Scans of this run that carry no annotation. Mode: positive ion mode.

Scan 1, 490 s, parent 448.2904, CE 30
88.112:100 303.940:86 324.715:80 411.713:84

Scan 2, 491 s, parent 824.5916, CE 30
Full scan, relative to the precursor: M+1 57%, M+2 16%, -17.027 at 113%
91.054:1 93.070:1 95.085:2 107.085:1 119.085:1 121.101:1 125.000:2 146.982:37 184.073:100 185.077:10 337.273:2 487.222:1 621.487:6 642.526:1 643.469:80 643.589:1 767.453:19

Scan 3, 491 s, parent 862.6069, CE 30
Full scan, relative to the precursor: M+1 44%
184.073:100 189.167:2 278.749:2 290.128:1 804.554:4

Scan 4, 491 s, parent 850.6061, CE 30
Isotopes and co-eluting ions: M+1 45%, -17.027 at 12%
184.073:100 385.692:2 667.471:2 792.557:7

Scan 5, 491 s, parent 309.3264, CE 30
65.293:8 268.443:9 309.327:100

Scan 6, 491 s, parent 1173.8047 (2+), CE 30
184.073:100 855.582:30 871.233:28 1566.401:32 1653.030:31

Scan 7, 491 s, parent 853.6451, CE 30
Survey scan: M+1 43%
99.866:8 111.117:8 146.982:32 184.073:100 185.077:14 280.855:10 670.492:36 794.476:13

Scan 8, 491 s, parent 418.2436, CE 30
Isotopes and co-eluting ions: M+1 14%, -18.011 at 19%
61.565:85 103.116:89 167.578:92 191.643:86 272.485:94 311.657:100

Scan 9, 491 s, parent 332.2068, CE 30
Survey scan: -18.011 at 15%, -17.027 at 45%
56.149:67 71.660:79 78.299:77 83.224:74 84.698:77 109.102:85 169.086:100 281.694:74

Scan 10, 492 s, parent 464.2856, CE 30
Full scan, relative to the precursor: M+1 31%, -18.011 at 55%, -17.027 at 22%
74.096:100 88.111:86 94.445:87 113.193:83 139.182:75 168.477:87 353.608:78

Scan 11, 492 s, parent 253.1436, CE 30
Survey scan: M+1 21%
54.192:88 55.820:81 56.509:97 57.019:88 57.460:83 67.372:96 104.985:100

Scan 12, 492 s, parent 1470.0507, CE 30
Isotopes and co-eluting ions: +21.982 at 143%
184.073:100 216.192:6 273.037:6 438.076:6 515.339:5 811.550:6 843.745:6

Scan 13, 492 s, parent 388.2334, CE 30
55.317:47 56.484:42 59.292:53 61.369:41 79.651:38 83.337:38 88.112:100 135.930:45

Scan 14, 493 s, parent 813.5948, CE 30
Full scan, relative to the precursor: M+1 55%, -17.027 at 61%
86.096:21 146.982:56 184.073:68 185.077:5 289.736:3 325.271:4 457.268:4 524.325:4 609.487:10 623.817:3 631.470:100 755.455:28

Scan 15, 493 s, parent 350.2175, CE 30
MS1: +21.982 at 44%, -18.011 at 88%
94.930:85 96.422:80 112.486:80 129.145:83 159.406:100 301.146:87

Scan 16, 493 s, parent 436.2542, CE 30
80.432:22 99.044:30 149.023:100

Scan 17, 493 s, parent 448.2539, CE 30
74.275:46 88.112:100 159.497:40 174.045:34 305.406:39

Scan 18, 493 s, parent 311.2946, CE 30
72.715:85 90.360:81 97.065:100 122.955:90 144.350:84 202.708:79 206.649:89 214.912:86 249.570:99

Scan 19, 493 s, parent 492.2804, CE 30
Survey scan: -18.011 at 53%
76.363:100 77.898:92 84.438:97 168.382:92

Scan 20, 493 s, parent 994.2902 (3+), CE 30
285.184:66 324.095:60 539.088:52 626.430:54 860.044:48 994.288:100 1519.471:49 2559.887:56

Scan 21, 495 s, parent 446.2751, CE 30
67.021:39 83.889:47 88.112:100 89.119:51 180.028:46 203.855:53

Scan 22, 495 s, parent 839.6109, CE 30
98.560:2 184.073:100 185.077:9 188.553:3 217.473:3 229.662:3 781.563:5

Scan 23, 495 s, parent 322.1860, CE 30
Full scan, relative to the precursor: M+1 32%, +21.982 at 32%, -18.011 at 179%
78.315:99 84.884:85 87.819:100 90.535:98 101.847:90 309.404:94

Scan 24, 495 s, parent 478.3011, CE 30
83.114:27 88.112:100 95.132:29 101.058:30

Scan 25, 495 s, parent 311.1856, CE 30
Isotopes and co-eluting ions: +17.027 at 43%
98.818:99 197.588:100 240.662:86

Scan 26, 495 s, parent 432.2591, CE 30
88.112:100 160.376:47 397.715:53

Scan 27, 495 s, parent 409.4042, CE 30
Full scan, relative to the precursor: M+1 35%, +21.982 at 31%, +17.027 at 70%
58.223:87 60.009:84 65.606:97 72.502:88 107.628:83 115.632:90 130.379:88 142.329:82 254.480:99 400.939:100 409.406:99

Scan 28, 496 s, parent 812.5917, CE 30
86.097:8 143.838:8 184.073:100 242.134:6 479.755:8 555.652:7 601.914:6

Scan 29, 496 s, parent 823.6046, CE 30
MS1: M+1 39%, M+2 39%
123.116:16 184.073:32 202.106:15 283.263:10 284.185:17 324.219:4 340.321:100 366.335:4 402.211:6 585.910:3 623.499:29 624.509:3 705.583:3 823.601:58

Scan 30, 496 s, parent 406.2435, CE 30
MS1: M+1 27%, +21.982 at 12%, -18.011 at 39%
67.861:91 72.305:100 95.495:84 153.158:94

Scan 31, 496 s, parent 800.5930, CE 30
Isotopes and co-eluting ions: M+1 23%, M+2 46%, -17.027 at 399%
86.097:5 110.022:3 184.073:100 617.455:6 729.962:5 742.553:6 780.107:4

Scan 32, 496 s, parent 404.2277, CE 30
75.487:100 101.880:92 284.213:88

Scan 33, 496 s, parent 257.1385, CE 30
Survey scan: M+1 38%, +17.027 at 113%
51.056:89 86.340:100 102.705:96

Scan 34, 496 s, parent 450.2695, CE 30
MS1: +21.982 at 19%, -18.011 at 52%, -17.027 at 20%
55.902:96 74.054:93 86.881:89 120.844:87 122.908:100 125.094:83 254.898:95 292.042:99

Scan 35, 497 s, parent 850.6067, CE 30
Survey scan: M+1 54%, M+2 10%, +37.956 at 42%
98.958:1 121.887:1 184.043:2 184.073:100 185.078:1 197.076:1 311.664:1 442.931:1 792.549:6

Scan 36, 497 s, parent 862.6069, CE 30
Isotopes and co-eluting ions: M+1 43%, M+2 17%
184.073:100 213.021:4 543.623:4 804.550:5

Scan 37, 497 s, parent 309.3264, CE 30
55.974:8 56.984:9 102.095:8 245.769:9 309.326:100

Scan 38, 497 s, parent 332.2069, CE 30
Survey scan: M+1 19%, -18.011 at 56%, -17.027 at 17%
50.931:80 68.840:95 73.831:88 101.059:86 138.670:93 146.532:100 155.260:90

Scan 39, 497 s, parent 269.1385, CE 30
100.991:88 115.076:100 133.975:88 241.267:100 269.136:100

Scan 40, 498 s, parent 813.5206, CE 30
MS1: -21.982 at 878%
86.096:17 95.085:3 107.085:3 145.122:3 146.982:50 184.073:28 192.041:3 524.321:4 609.489:9 631.470:100 755.462:27 806.323:3

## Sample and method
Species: Caenorhabditis elegans
Instrument: Thermo Orbitrap ID-X Tribrid
Genotype: wild type
Time: day 1 adult
Method: positive mode lipidomics, C18
Medium: NGM plates with OP50, 51 mM NaCl
Material: whole worms (day 1 adults)
This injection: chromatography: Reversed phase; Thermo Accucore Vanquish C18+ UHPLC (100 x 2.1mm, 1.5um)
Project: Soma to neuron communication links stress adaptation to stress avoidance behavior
